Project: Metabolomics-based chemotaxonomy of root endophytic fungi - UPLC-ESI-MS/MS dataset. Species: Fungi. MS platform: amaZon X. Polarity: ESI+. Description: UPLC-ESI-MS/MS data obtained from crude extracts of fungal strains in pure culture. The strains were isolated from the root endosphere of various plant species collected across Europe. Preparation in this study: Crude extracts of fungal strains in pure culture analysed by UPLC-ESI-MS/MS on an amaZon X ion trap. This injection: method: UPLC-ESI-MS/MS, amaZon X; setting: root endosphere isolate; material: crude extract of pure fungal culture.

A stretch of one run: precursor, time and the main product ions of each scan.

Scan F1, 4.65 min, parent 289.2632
vs (over 70%): 205.009
s (30 to 70%): 232.986	271.047
m (10 to 30%): 229.022	243.052	246.996
w (up to 10%): 191.009	205.985	219.053	231.079

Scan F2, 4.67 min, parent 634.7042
vs (over 70%): 329.050
m (10 to 30%): 330.073	480.081
w (up to 10%): 379.928	479.056	479.531	480.543	481.061

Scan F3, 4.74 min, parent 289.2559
vs (over 70%): 204.994
s (30 to 70%): 232.988	271.041
m (10 to 30%): 229.015	243.051	247.013
w (up to 10%): 206.006	231.017	253.059	271.996

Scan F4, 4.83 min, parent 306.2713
vs (over 70%): 287.038
m (10 to 30%): 259.049	287.992	289.017
w (up to 10%): 219.041	260.023

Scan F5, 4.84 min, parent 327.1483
vs (over 70%): 283.039
m (10 to 30%): 308.009
w (up to 10%): 175.936	204.073	284.100	285.147	290.070	306.980	311.116	316.009

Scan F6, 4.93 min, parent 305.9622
vs (over 70%): 287.012
s (30 to 70%): 289.041
m (10 to 30%): 259.034	271.054	288.040
w (up to 10%): 111.084	219.046	232.939	243.061	246.991

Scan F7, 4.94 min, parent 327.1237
vs (over 70%): 283.017
s (30 to 70%): 306.971	308.090
m (10 to 30%): 156.989	280.051	318.114
w (up to 10%): 256.931	284.073	289.042	298.973

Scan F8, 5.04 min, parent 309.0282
vs (over 70%): 169.019
s (30 to 70%): 123.068	141.074	159.070	291.041
m (10 to 30%): 151.001
w (up to 10%): 211.005	249.062	263.105	289.047

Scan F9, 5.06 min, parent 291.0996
vs (over 70%): 193.027	273.048
s (30 to 70%): 123.082	194.988
m (10 to 30%): 166.987	189.028	227.045	245.054	255.024	274.002

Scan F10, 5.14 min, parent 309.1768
vs (over 70%): 169.001
s (30 to 70%): 123.063	141.072	151.030	159.057	291.055
m (10 to 30%): 273.044
w (up to 10%): 192.988	220.981	292.025

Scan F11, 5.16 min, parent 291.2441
vs (over 70%): 273.047
s (30 to 70%): 193.018
m (10 to 30%): 123.047	166.975	194.969	205.014	227.006	231.030	245.085	255.039

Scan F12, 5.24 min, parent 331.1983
vs (over 70%): 232.974
m (10 to 30%): 289.100	313.072
w (up to 10%): 190.973	234.046	313.998

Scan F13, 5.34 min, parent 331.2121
vs (over 70%): 232.992
m (10 to 30%): 289.084	313.049
w (up to 10%): 190.940	233.935	287.058	290.055	314.017

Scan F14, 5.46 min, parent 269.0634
vs (over 70%): 251.107
s (30 to 70%): 141.012	207.047	209.047	225.066	233.045	249.048
m (10 to 30%): 181.088	219.017	250.076

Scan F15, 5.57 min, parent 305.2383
vs (over 70%): 269.036	287.029
s (30 to 70%): 241.045	259.030
m (10 to 30%): 229.044	246.990	270.028	287.994
w (up to 10%): 218.998	260.039

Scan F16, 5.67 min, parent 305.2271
vs (over 70%): 269.035	287.048
s (30 to 70%): 259.082
m (10 to 30%): 219.004	228.993	241.023	247.001	270.033	277.101
w (up to 10%): 288.044

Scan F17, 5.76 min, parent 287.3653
vs (over 70%): 269.036
s (30 to 70%): 241.062
m (10 to 30%): 121.066	206.999	259.103
w (up to 10%): 136.980	194.931	231.031	245.101	270.059

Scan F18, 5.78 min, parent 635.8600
vs (over 70%): 329.048
m (10 to 30%): 327.136	330.049	331.070
w (up to 10%): 328.110

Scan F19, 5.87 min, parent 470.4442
vs (over 70%): 180.022	453.082
s (30 to 70%): 166.982	194.977
m (10 to 30%): 291.063	454.123
w (up to 10%): 137.079	181.000	195.937	273.083

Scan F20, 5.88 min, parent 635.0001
vs (over 70%): 329.016
m (10 to 30%): 327.018	330.005	331.053
w (up to 10%): 328.020	413.142	482.130	513.053	524.058	614.946

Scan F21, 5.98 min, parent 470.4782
vs (over 70%): 180.059	453.123
m (10 to 30%): 167.011	181.103	194.946	291.049	454.099
w (up to 10%): 333.021	451.151	452.167

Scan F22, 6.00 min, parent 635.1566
vs (over 70%): 619.055
m (10 to 30%): 313.028	314.070	344.062	345.065	591.040	592.056	608.045	616.069	617.051

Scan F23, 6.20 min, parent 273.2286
vs (over 70%): 245.054
m (10 to 30%): 192.997	202.963	231.002	255.021
w (up to 10%): 150.984	204.914	217.116	227.048	246.027

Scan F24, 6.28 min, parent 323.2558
vs (over 70%): 169.012
s (30 to 70%): 123.081	155.081	291.072
m (10 to 30%): 173.066	273.035	305.072
w (up to 10%): 151.004	170.067	292.096

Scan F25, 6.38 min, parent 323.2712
vs (over 70%): 168.989
s (30 to 70%): 123.053	155.089	291.043
m (10 to 30%): 173.048	273.036	305.089
w (up to 10%): 194.980	249.012	292.016

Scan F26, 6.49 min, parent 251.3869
vs (over 70%): 139.052	205.066	233.042
s (30 to 70%): 141.046	167.024	203.072	206.057	209.068	221.075	231.061

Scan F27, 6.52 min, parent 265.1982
vs (over 70%): 203.077	247.060
m (10 to 30%): 177.065
w (up to 10%): 138.974	175.060	187.061	191.076	204.045	223.086	245.158

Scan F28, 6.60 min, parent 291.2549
vs (over 70%): 273.050
s (30 to 70%): 123.071	193.036	194.990
m (10 to 30%): 166.990	169.014	213.022	227.053	231.041	245.070

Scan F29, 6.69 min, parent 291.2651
vs (over 70%): 273.057
s (30 to 70%): 123.100	193.013	194.990
m (10 to 30%): 167.005	169.018	205.003	213.081	220.986	255.006

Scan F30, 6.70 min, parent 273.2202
vs (over 70%): 193.006
s (30 to 70%): 204.980	245.042
m (10 to 30%): 227.083	254.997
w (up to 10%): 179.003	189.026	215.045	231.027	246.007

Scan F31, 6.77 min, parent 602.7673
vs (over 70%): 313.049
m (10 to 30%): 314.054	455.134
w (up to 10%): 310.995	456.074	507.075

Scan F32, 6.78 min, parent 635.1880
vs (over 70%): 536.014
s (30 to 70%): 437.956
m (10 to 30%): 537.024	591.155	617.068	618.047
w (up to 10%): 347.021	438.965	485.045	616.021

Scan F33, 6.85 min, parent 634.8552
vs (over 70%): 536.021
s (30 to 70%): 437.996
m (10 to 30%): 344.988	438.901	537.046	589.021	590.062	591.098	615.039	617.080

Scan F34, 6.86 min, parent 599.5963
vs (over 70%): 311.022
s (30 to 70%): 455.076
m (10 to 30%): 312.023	313.039	454.036
w (up to 10%): 291.043	431.153	456.096	483.153	581.030

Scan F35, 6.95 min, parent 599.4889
vs (over 70%): 455.102
s (30 to 70%): 311.035	431.134	456.086	581.081
m (10 to 30%): 291.068	313.060	413.143	483.105	582.130

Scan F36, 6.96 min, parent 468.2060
vs (over 70%): 450.149
s (30 to 70%): 451.111
m (10 to 30%): 178.046	258.116	300.140
w (up to 10%): 160.067	257.137	259.119	291.054	449.106

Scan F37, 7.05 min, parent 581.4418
vs (over 70%): 563.141
m (10 to 30%): 423.140	441.118	483.104	511.089	564.117
w (up to 10%): 424.129	465.131	467.088	493.061

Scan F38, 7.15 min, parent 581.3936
vs (over 70%): 563.116
s (30 to 70%): 467.079	483.097
m (10 to 30%): 423.138	465.147	468.067	511.094	564.114
w (up to 10%): 371.160	484.106

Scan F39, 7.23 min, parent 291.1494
vs (over 70%): 273.051
s (30 to 70%): 123.082	192.996	194.994
m (10 to 30%): 169.031	213.042	221.047	227.057	231.067	255.065

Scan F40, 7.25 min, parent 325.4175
vs (over 70%): 228.941	307.027
s (30 to 70%): 226.931
m (10 to 30%): 123.062	200.928	238.934	265.017	289.003	308.057	309.050

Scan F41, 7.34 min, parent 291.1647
vs (over 70%): 273.079
s (30 to 70%): 123.089	193.025	194.984
m (10 to 30%): 167.035	213.074	221.028	227.052	231.015	255.049

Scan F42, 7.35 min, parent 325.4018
vs (over 70%): 307.026
s (30 to 70%): 228.928
m (10 to 30%): 123.104	160.040	200.967	226.963	247.038	264.965	288.966
w (up to 10%): 238.904

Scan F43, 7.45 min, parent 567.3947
vs (over 70%): 549.154
s (30 to 70%): 531.164	550.132
m (10 to 30%): 373.173	532.099	548.140	551.133
w (up to 10%): 355.167	521.141	523.146

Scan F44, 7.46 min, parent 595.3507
vs (over 70%): 577.106
s (30 to 70%): 427.148	578.128
m (10 to 30%): 287.040	291.040	305.081	409.107	428.144	549.078	559.088

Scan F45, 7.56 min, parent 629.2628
vs (over 70%): 471.047	611.053
s (30 to 70%): 489.035
m (10 to 30%): 339.019	472.026	513.040	593.034	594.099	612.048
w (up to 10%): 348.999

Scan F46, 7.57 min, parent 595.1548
vs (over 70%): 427.148
s (30 to 70%): 409.147	577.070
m (10 to 30%): 291.039	305.050	425.125	426.102	428.157	559.076	578.083

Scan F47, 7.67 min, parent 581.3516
vs (over 70%): 563.125
s (30 to 70%): 291.056	413.133
m (10 to 30%): 273.059	371.128	493.062	564.141
w (up to 10%): 414.130	423.151	441.104

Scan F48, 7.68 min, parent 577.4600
vs (over 70%): 559.074
s (30 to 70%): 437.101	479.061
m (10 to 30%): 409.035	419.048	535.082	541.093	542.087	549.089	560.141

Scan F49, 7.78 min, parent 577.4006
vs (over 70%): 559.137
m (10 to 30%): 409.094	437.088	479.085	541.078	560.147	561.115
w (up to 10%): 367.139	438.127	549.086

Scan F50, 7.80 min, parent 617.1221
vs (over 70%): 599.113
s (30 to 70%): 597.130	600.049
m (10 to 30%): 449.205	571.098	572.106	573.122	598.038
w (up to 10%): 485.101	601.106

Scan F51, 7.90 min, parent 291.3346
vs (over 70%): 273.066
s (30 to 70%): 123.059	192.989	194.994
m (10 to 30%): 167.030	205.017	213.073	231.078	245.093	274.071

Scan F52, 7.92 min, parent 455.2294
vs (over 70%): 437.231
s (30 to 70%): 285.154	435.232
m (10 to 30%): 267.149	279.070	291.079	345.098	419.185	436.273	438.212

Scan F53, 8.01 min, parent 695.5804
vs (over 70%): 509.190
m (10 to 30%): 412.122	510.179	651.170
w (up to 10%): 366.123	413.137	465.197	511.206	652.207	677.284

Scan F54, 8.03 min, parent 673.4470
vs (over 70%): 520.162
s (30 to 70%): 302.082
m (10 to 30%): 521.144
w (up to 10%): 256.156	303.022	373.127	390.094	627.232	645.166	662.642

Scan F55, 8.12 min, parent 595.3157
vs (over 70%): 577.131
s (30 to 70%): 563.124
m (10 to 30%): 287.082	291.049	427.203	455.081	559.105	564.154	576.128	578.089

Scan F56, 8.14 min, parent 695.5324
vs (over 70%): 509.184
s (30 to 70%): 454.212
m (10 to 30%): 412.165	510.228	633.099	634.052	635.133	651.203	665.134	677.113

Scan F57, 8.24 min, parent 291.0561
vs (over 70%): 273.057
s (30 to 70%): 123.071	193.009
m (10 to 30%): 167.010	194.972	204.980	213.046	227.050	245.072	255.085

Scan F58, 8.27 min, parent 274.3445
vs (over 70%): 245.073	256.197
s (30 to 70%): 193.082	205.046	255.062
m (10 to 30%): 102.106	213.141	227.040	229.157	230.993

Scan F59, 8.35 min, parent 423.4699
vs (over 70%): 351.084	369.142
s (30 to 70%): 244.149	277.188	295.070	352.081	403.239
m (10 to 30%): 223.100	355.367	406.675

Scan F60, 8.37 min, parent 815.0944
vs (over 70%): 476.183	529.343
s (30 to 70%): 530.349	797.435
m (10 to 30%): 459.159	477.152	531.397	589.286	798.420
w (up to 10%): 799.365

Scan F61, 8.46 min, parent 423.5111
vs (over 70%): 313.063
s (30 to 70%): 405.231
m (10 to 30%): 295.116	310.967	335.138	339.239	353.089	369.134	404.177	407.110

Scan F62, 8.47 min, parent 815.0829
vs (over 70%): 476.252	529.385	530.341
s (30 to 70%): 797.471
m (10 to 30%): 477.246	531.350	589.238	798.438
w (up to 10%): 590.236	799.431

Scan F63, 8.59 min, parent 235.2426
vs (over 70%): 159.111	189.100	191.110
s (30 to 70%): 147.116	157.102	175.104	176.113	185.074	203.070	207.075

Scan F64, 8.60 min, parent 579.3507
vs (over 70%): 411.146	561.103
s (30 to 70%): 369.122
m (10 to 30%): 387.167	412.138	461.133	481.062	560.178	562.080	568.700

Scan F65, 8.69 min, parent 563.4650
vs (over 70%): 371.120	493.068	545.175
s (30 to 70%): 353.096	423.100	475.085	546.136
m (10 to 30%): 273.059	372.133	494.067

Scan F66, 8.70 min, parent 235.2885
vs (over 70%): 159.086	189.093
s (30 to 70%): 131.096	147.095	157.063	175.122	176.055	185.034	191.124	203.110

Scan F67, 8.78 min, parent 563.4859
vs (over 70%): 371.146
s (30 to 70%): 545.157
m (10 to 30%): 372.135	423.105	475.022	493.076	546.161
w (up to 10%): 273.176	353.015	476.101

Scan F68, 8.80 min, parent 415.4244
vs (over 70%): 119.088
s (30 to 70%): 295.018
m (10 to 30%): 133.034	397.157
w (up to 10%): 120.115	127.097	246.971	259.052	277.037	279.138

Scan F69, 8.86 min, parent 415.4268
vs (over 70%): 119.080
s (30 to 70%): 295.020
m (10 to 30%): 133.050	277.055	397.174
w (up to 10%): 120.083	127.054	247.044	279.014	398.077

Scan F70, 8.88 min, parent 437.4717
vs (over 70%): 303.076
m (10 to 30%): 304.041	407.109	421.213
w (up to 10%): 242.985	267.114	284.138	377.270	417.221	419.199

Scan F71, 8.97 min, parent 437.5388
vs (over 70%): 303.070	421.216
s (30 to 70%): 283.114	393.262	403.237
m (10 to 30%): 285.185	295.148	365.220	418.137	419.198

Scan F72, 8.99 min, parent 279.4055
vs (over 70%): 243.124	261.193
s (30 to 70%): 121.113	135.074	149.093	161.126	163.092	177.146	241.202	259.171

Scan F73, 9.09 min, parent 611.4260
vs (over 70%): 471.017	593.110
s (30 to 70%): 513.010	592.157
m (10 to 30%): 348.955	441.114	472.003	577.147	593.956	595.243

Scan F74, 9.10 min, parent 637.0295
vs (over 70%): 310.094
s (30 to 70%): 211.023	282.087	423.158	619.096
m (10 to 30%): 338.170	424.148	531.790	617.093	620.129

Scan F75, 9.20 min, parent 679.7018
vs (over 70%): 296.127	395.178
s (30 to 70%): 225.081
m (10 to 30%): 268.125	396.187	508.158	567.278	567.779	670.347
w (up to 10%): 621.302

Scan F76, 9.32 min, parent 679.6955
vs (over 70%): 296.117	395.146
s (30 to 70%): 225.069	508.296
m (10 to 30%): 343.316	396.180	398.026	567.255	567.797	621.324

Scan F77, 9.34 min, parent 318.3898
vs (over 70%): 282.251	300.249
m (10 to 30%): 283.261	301.231
w (up to 10%): 121.044	265.247	270.172	271.225	272.320	282.846

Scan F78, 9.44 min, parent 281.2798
vs (over 70%): 205.064
m (10 to 30%): 220.036	231.033	263.038
w (up to 10%): 189.027	206.061	221.055	235.038	252.088	261.200

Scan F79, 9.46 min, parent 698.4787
vs (over 70%): 374.181
s (30 to 70%): 473.193
m (10 to 30%): 277.114	362.167	375.165	554.213
w (up to 10%): 474.252	475.259	555.225	648.729

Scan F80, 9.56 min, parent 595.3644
vs (over 70%): 367.093	409.098	427.123	577.122
s (30 to 70%): 578.120
m (10 to 30%): 368.074	410.084	535.058	559.155
w (up to 10%): 349.077

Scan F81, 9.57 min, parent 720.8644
vs (over 70%): 396.143
m (10 to 30%): 397.125	495.228	547.237
w (up to 10%): 299.078	496.238	509.187	548.281	702.414	703.401

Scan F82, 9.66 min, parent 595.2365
vs (over 70%): 577.109
m (10 to 30%): 303.076	578.100
w (up to 10%): 273.073	291.065	304.044	305.115	453.109	559.086	575.212

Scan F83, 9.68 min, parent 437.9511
vs (over 70%): 421.232
m (10 to 30%): 229.002	303.030	351.159	355.132	391.151	393.224	403.281	418.220	419.165

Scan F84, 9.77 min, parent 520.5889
vs (over 70%): 184.040	502.265
m (10 to 30%): 503.317
w (up to 10%): 185.008	504.279

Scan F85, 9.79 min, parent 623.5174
vs (over 70%): 423.152	569.174
s (30 to 70%): 369.114	477.227	495.211	551.174
m (10 to 30%): 424.190	441.226	552.145	570.200

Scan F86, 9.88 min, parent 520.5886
vs (over 70%): 502.301
s (30 to 70%): 184.030
m (10 to 30%): 503.311
w (up to 10%): 185.052	431.327	432.251	461.170	504.215

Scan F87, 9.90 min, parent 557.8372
vs (over 70%): 539.404
s (30 to 70%): 521.333	522.417	540.366
m (10 to 30%): 405.248	409.331	427.414	445.319	453.468	503.321

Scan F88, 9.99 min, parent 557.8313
vs (over 70%): 538.283	539.286	540.304
s (30 to 70%): 510.206	521.357	538.969	541.147
m (10 to 30%): 389.214	496.300	501.148

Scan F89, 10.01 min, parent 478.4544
vs (over 70%): 337.267	460.229
m (10 to 30%): 338.269	461.231
w (up to 10%): 263.168	279.271	339.134	349.025	459.229	462.273

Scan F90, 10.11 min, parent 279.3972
vs (over 70%): 243.193	261.182
s (30 to 70%): 123.129	137.100	149.096	163.135	173.080	187.102	195.106	209.127

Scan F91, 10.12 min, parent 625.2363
vs (over 70%): 419.168
s (30 to 70%): 349.120	393.142	469.137	605.314	607.278
m (10 to 30%): 420.177	606.323	608.335	623.195

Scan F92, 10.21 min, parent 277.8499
vs (over 70%): 241.107	259.174
s (30 to 70%): 121.090	135.095	149.088	161.124	163.105	175.145	221.122	231.072

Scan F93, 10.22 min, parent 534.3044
vs (over 70%): 198.008
m (10 to 30%): 516.296	517.275
w (up to 10%): 199.007	285.008	337.357	515.277

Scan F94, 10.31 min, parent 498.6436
vs (over 70%): 480.349
s (30 to 70%): 481.316
m (10 to 30%): 236.073
w (up to 10%): 482.352

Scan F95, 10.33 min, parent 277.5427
vs (over 70%): 235.117	259.167
s (30 to 70%): 121.118	135.113	149.111	161.070	163.084	179.106	221.076	241.125

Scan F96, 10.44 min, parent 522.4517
vs (over 70%): 184.024	504.308
s (30 to 70%): 505.313
w (up to 10%): 185.054	503.320	506.316

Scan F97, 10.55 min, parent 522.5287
vs (over 70%): 184.017	504.302
m (10 to 30%): 505.309
w (up to 10%): 185.033	435.866	463.164	476.169	479.313	503.355	506.388

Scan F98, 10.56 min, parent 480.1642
vs (over 70%): 462.240
s (30 to 70%): 339.284	478.269
m (10 to 30%): 340.290	463.218
w (up to 10%): 329.138	419.177	434.314	435.254	449.270

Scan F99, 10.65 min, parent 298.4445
vs (over 70%): 278.203
s (30 to 70%): 263.156	279.049	280.214
m (10 to 30%): 133.063	217.203	220.072	226.959	254.168	281.187

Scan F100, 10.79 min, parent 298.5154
vs (over 70%): 279.181
m (10 to 30%): 158.113	261.143	280.071
w (up to 10%): 121.039	161.115	181.053	213.178	255.836	281.073
